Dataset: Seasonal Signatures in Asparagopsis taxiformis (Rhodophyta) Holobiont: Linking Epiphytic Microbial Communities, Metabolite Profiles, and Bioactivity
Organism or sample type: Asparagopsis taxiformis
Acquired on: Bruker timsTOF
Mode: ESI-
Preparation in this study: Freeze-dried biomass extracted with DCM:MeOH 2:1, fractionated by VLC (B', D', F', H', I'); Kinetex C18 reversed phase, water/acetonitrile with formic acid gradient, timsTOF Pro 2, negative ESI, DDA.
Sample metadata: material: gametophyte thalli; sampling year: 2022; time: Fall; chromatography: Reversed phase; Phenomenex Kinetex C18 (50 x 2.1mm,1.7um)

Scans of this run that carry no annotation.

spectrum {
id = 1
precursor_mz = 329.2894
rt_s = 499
#m/z|intensità %
296.244|8
311.270|11
311.278|11
329.290|100
}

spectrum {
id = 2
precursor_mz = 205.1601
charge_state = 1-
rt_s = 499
#m/z|intensità %
189.128|2
205.160|100
}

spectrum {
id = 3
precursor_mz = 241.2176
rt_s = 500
#m/z|intensità %
223.069|23
241.218|100
}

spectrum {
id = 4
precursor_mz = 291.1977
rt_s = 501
#m/z|intensità %
291.198|100
}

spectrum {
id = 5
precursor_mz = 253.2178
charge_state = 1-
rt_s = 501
#m/z|intensità %
253.218|100
}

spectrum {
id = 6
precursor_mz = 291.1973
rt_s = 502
#m/z|intensità %
235.121|44
291.199|100
}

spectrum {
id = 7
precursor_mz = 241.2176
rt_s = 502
#m/z|intensità %
112.986|14
241.218|100
}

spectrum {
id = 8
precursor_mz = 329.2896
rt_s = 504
#m/z|intensità %
228.925|4
282.255|4
311.278|12
313.257|9
329.288|100
}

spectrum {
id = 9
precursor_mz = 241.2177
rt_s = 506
#m/z|intensità %
241.217|100
}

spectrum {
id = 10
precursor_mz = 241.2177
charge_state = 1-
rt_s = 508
#m/z|intensità %
241.218|100
}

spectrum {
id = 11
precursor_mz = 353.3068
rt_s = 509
#m/z|intensità %
335.288|8
353.307|100
}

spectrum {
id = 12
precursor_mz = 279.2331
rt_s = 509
#m/z|intensità %
279.234|100
}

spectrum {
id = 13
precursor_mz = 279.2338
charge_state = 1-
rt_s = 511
#m/z|intensità %
279.233|100
}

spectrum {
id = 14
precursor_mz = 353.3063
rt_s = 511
#m/z|intensità %
335.295|16
353.308|100
}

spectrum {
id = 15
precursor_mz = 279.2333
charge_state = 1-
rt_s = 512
#m/z|intensità %
279.233|100
}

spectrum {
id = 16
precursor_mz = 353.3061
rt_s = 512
#m/z|intensità %
335.295|9
353.306|100
}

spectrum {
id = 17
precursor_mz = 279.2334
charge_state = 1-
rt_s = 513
#m/z|intensità %
279.235|100
}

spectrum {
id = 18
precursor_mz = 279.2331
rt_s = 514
#m/z|intensità %
279.234|100
}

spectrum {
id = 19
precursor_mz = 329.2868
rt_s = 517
#m/z|intensità %
221.156|3
311.278|7
313.258|8
314.259|3
329.288|100
}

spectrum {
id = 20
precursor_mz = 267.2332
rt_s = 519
#m/z|intensità %
267.230|100
}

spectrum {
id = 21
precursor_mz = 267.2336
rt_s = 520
#m/z|intensità %
267.233|100
}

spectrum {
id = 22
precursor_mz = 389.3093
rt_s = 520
#m/z|intensità %
266.083|100
329.291|95
}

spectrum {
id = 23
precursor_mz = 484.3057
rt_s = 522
#m/z|intensità %
312.290|100
}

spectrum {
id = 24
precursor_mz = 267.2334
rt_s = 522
#m/z|intensità %
206.158|12
267.233|100
}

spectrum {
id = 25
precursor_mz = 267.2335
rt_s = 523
#m/z|intensità %
267.234|100
}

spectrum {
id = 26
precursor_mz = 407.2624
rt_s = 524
#m/z|intensità %
389.255|100
390.259|49
391.259|13
407.267|51
}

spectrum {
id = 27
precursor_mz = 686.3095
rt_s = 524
#m/z|intensità %
126.904|100
473.851|57
641.565|63
}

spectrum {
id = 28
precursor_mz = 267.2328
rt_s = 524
#m/z|intensità %
267.235|100
}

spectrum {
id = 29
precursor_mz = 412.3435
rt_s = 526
#m/z|intensità %
329.284|100
}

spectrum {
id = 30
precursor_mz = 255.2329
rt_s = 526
#m/z|intensità %
255.233|100
}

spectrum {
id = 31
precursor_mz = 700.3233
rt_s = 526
#m/z|intensità %
126.907|14
293.167|14
312.292|100
477.276|14
516.288|30
641.574|50
642.570|31
}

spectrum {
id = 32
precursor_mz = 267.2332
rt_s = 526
#m/z|intensità %
249.221|17
267.234|100
}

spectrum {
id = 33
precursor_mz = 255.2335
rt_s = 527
#m/z|intensità %
254.215|68
255.232|100
}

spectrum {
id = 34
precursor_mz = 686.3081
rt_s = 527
#m/z|intensità %
630.160|100
641.560|67
652.588|62
}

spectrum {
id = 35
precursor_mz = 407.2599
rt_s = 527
#m/z|intensità %
152.970|12
371.942|8
389.255|100
390.259|37
391.235|8
391.255|13
407.266|32
}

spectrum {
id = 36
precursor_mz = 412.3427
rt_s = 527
#m/z|intensità %
347.225|100
}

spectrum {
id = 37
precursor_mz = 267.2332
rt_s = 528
#m/z|intensità %
267.233|100
}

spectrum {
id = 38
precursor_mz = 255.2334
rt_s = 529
#m/z|intensità %
255.232|100
}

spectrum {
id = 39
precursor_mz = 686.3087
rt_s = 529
#m/z|intensità %
312.291|94
641.571|100
}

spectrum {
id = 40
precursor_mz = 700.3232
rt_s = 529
#m/z|intensità %
312.288|45
313.294|28
456.269|43
476.280|47
540.274|25
641.573|100
642.580|25
}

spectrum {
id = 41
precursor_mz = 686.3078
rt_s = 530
#m/z|intensità %
312.293|53
641.566|100
}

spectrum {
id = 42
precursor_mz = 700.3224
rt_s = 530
#m/z|intensità %
305.004|15
312.293|100
374.288|12
476.276|18
641.573|44
642.571|13
642.587|10
}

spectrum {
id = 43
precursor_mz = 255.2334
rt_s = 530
#m/z|intensità %
255.232|100
}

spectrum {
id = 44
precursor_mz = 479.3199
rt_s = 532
#m/z|intensità %
421.252|10
479.321|100
}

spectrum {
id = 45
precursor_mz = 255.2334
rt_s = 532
#m/z|intensità %
255.233|100
}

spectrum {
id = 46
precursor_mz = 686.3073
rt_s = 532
#m/z|intensità %
126.905|81
535.846|100
}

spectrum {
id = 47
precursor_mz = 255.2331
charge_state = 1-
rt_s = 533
#m/z|intensità %
255.233|100
}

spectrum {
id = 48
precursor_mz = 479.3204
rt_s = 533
#m/z|intensità %
126.906|11
479.322|100
}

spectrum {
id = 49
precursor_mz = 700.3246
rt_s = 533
#m/z|intensità %
293.180|24
305.007|18
312.290|100
313.278|21
476.279|24
496.288|23
516.286|26
641.556|29
641.575|66
642.576|55
}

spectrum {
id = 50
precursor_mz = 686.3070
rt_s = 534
#m/z|intensità %
284.996|92
312.292|100
641.572|83
}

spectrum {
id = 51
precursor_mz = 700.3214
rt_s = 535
#m/z|intensità %
126.907|17
305.002|30
312.290|100
313.293|28
476.272|32
477.272|17
496.284|19
641.572|87
642.548|22
642.570|24
}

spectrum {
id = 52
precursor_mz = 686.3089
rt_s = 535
#m/z|intensità %
312.288|50
313.293|47
641.561|100
}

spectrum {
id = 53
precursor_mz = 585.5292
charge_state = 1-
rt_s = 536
#m/z|intensità %
255.233|100
256.237|15
257.242|1
}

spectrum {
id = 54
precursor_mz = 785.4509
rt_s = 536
#m/z|intensità %
785.453|100
}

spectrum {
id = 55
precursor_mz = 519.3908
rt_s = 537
#m/z|intensità %
473.383|100
}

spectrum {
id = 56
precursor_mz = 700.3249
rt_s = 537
#m/z|intensità %
264.990|12
305.004|23
312.292|100
313.294|18
476.276|11
496.282|24
497.281|15
516.295|20
641.572|65
642.578|12
}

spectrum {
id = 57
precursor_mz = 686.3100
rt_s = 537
#m/z|intensità %
312.292|100
476.271|49
513.156|49
641.573|53
}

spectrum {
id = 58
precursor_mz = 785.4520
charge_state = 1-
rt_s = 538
#m/z|intensità %
227.201|10
785.455|100
}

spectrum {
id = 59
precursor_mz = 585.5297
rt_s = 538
#m/z|intensità %
112.985|1
255.233|100
256.236|20
}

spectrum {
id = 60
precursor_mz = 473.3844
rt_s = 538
#m/z|intensità %
457.354|16
473.385|100
}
